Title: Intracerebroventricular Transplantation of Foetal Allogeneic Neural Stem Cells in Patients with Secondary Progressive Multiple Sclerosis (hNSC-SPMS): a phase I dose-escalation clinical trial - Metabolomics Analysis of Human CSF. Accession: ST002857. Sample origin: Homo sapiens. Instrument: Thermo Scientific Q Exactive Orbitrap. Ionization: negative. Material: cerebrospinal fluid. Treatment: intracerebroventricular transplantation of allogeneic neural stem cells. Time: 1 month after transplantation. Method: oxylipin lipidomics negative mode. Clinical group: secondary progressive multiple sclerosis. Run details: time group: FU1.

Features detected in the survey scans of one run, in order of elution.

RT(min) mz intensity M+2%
0.47 204.0776 3.8e4 -
0.47 245.1044 3.7e4 -
0.48 259.1203 3.6e4 -
0.48 209.0930 3.0e4 -
0.48 232.1203 2.5e4 -
0.48 201.1129 2.3e4 -
0.48 112.0504 3.1e4 -
0.48 231.1252 2.7e4 -
0.48 223.1199 2.5e4 -
0.48 140.0820 2.4e4 -
0.48 202.1082 2.1e4 -
0.49 244.1205 2.7e4 -
0.49 243.1251 2.5e4 -
0.50 144.9225 2.9e4 -
0.50 297.8278 2.4e4 -
0.50 195.1135 2.2e4 -
0.50 205.0979 2.1e4 -
0.50 261.1359 2.5e4 -
0.50 184.0974 2.2e4 -
0.50 300.0055 2.2e4 -
0.50 261.8514 2.2e4 -
0.50 182.8962 2.2e4 -
0.50 170.0816 2.1e4 -
0.51 195.9128 2.5e4 -
0.51 132.0657 2.2e4 -
0.52 146.0814 3.3e4 -
0.52 232.1092 2.6e4 -
0.52 150.0120 2.5e4 -
0.52 225.1243 2.3e4 -
0.53 136.9315 3.3e4 -
0.54 323.8849 3.7e4 -
0.54 166.9236 3.6e4 -
0.54 216.9951 3.5e4 -
0.54 303.9380 3.3e4 -
0.54 204.9660 3.2e4 -
0.54 365.8847 3.2e4 -
0.54 136.9391 1.3e5 -
0.54 164.9266 1.3e5 -
0.54 232.9980 1.2e5 -
0.54 278.9080 1.1e5 -
0.54 126.9876 1.0e5 -
0.54 155.9780 8.4e4 -
0.54 146.9696 8.0e4 -
0.54 118.9651 7.4e4 -
0.54 247.9114 6.7e4 -
0.54 332.9634 6.5e4 -
0.54 260.9421 6.5e4 -
0.54 102.9874 6.1e4 -
0.54 290.9414 4.8e4 -
0.54 189.0077 4.8e4 -
0.54 178.9483 4.3e4 -
0.54 261.0470 3.9e4 -
0.54 292.9302 3.8e4 -
0.54 330.9756 3.6e4 -
0.54 200.0047 3.3e4 -
0.54 154.0977 3.3e4 -
0.54 670.0303 3.2e4 -
0.54 172.9935 3.0e4 -
0.55 171.0143 3.0e5 -
0.55 290.9344 2.8e5 -
0.55 164.9342 1.9e5 -
0.55 286.9577 1.7e5 -
0.55 418.8916 1.2e5 62
0.55 278.9154 1.2e5 -
0.55 306.9091 1.1e5 -
0.55 470.9047 8.8e4 -
0.55 405.8645 8.8e4 -
0.55 302.9299 7.9e4 -
0.55 265.8777 6.6e4 -
0.55 263.9176 6.4e4 -
0.55 400.9380 6.2e4 -
0.55 253.9645 6.0e4 -
0.55 300.9731 5.9e4 -
0.55 247.0311 5.8e4 -
0.55 142.9826 5.4e4 -
0.55 122.9509 5.3e4 -
0.55 229.0204 4.4e4 -
0.55 607.0400 4.2e4 -
0.55 210.9499 4.2e4 -
0.55 331.0013 4.0e4 -
0.55 116.9850 4.0e4 -
0.55 143.0192 3.9e4 -
0.55 176.0923 3.4e4 -
0.55 219.8454 3.4e4 -
0.55 271.9575 3.4e4 -
0.55 208.9533 3.3e4 -
0.55 302.9143 3.3e4 -
0.55 363.8891 3.1e4 -
0.55 185.0301 2.8e4 -
0.55 248.1407 2.7e4 -
0.55 322.9418 2.4e5 27
0.55 114.9874 2.4e5 -
0.55 276.9142 1.8e5 -
0.55 384.9606 1.6e5 -
0.55 217.0203 1.4e5 -
0.55 516.8978 1.1e5 48
0.55 316.9855 7.7e4 -
0.55 385.9620 7.6e4 -
0.55 256.9643 7.5e4 -
0.55 360.9419 6.9e4 -
0.55 313.9223 6.7e4 -
0.55 289.9495 6.6e4 -
0.55 529.0914 6.5e4 46
0.55 421.8883 6.5e4 -
0.55 184.9029 6.3e4 -
0.55 390.9173 6.0e4 -
0.55 474.9227 5.8e4 -
0.55 308.9056 5.7e4 -
0.55 398.9761 5.3e4 -
0.55 280.9052 5.1e4 -
0.55 473.9262 5.0e4 -
0.55 422.8871 4.4e4 -
0.55 532.8730 4.3e4 -
0.55 248.9191 4.2e4 -
0.55 280.9128 3.9e4 -
0.55 330.9489 3.8e4 -
0.55 192.9756 3.8e4 -
0.55 488.9029 3.6e4 -
0.55 267.8750 3.4e4 -
0.55 325.8890 3.4e4 -
0.55 315.0065 3.3e4 -
0.55 289.9227 3.2e4 -
0.55 294.8930 3.0e4 -
0.56 284.9957 2.0e5 30
0.56 358.9449 1.3e5 -
0.56 500.9204 1.2e5 -
0.56 231.9162 1.2e5 -
0.56 208.9607 1.1e5 -
0.56 276.9543 1.1e5 -
0.56 255.9803 1.0e5 -
0.56 216.9692 8.7e4 -
0.56 361.8921 8.1e4 -
0.56 472.9253 8.1e4 -
0.56 501.9218 7.6e4 -
0.56 314.9701 7.6e4 -
0.56 502.9182 7.5e4 -
0.56 139.9830 7.3e4 -
0.56 154.9828 6.6e4 -
0.56 391.8839 6.1e4 -
0.56 359.9458 5.9e4 -
0.56 305.9274 5.8e4 -
0.56 434.8674 5.6e4 -
0.56 376.9104 5.5e4 -
0.56 426.9192 4.5e4 -
0.56 230.9088 4.2e4 -
0.56 390.9340 4.1e4 -
0.56 297.8785 4.1e4 -
0.56 134.8937 3.6e4 -
0.56 266.9251 3.6e4 -
0.56 369.9606 3.5e4 -
0.56 298.8845 3.5e4 -
0.56 310.9863 3.3e4 -
0.56 540.9144 3.2e4 -
0.56 287.9699 3.1e4 -
0.56 212.0049 3.0e4 -
0.56 521.9914 2.8e4 -
0.57 203.0044 2.9e5 -
0.57 132.9802 2.8e5 -
0.57 131.9834 2.6e5 -
0.57 389.8870 2.2e5 -
0.57 129.0033 2.2e5 -
0.57 307.9074 1.4e5 -
0.57 120.9537 1.3e5 -
0.57 164.9437 1.0e5 -
0.57 278.9251 9.1e4 -
0.57 200.9888 7.9e4 -
0.57 234.9351 7.2e4 -
0.57 294.9466 6.4e4 -
0.57 243.9800 5.9e4 -
0.57 273.9113 5.8e4 -
0.57 503.8678 5.8e4 -
0.57 243.0362 5.4e4 -
0.57 260.9511 4.7e4 -
0.57 459.8714 4.5e4 -
0.57 308.8865 4.0e4 -
0.57 197.0050 3.7e4 -
0.57 158.7680 3.2e4 -
0.57 239.1148 8.1e4 -
0.57 236.9328 5.3e4 -
0.57 452.9482 4.8e4 -
0.57 175.9680 4.8e4 -
0.57 149.9497 4.6e4 -
0.57 182.0818 3.0e4 -
0.58 340.9467 2.7e5 -
0.58 343.8938 1.6e5 -
0.58 356.9244 1.2e5 -
0.58 232.9232 1.2e5 -
0.58 259.0788 1.1e5 -
0.58 457.8747 9.4e4 -
0.58 232.9316 7.6e4 -
0.58 224.9867 6.9e4 -
0.58 292.9746 2.0e5 -
0.58 410.9309 1.8e5 -
0.58 270.9924 1.7e5 -
0.58 560.8862 1.0e5 -
0.58 338.9799 9.6e4 -
0.58 285.0079 7.5e4 -
0.58 192.9283 5.5e4 -
0.58 173.0299 4.6e4 -
0.59 680.8839 2.7e5 -
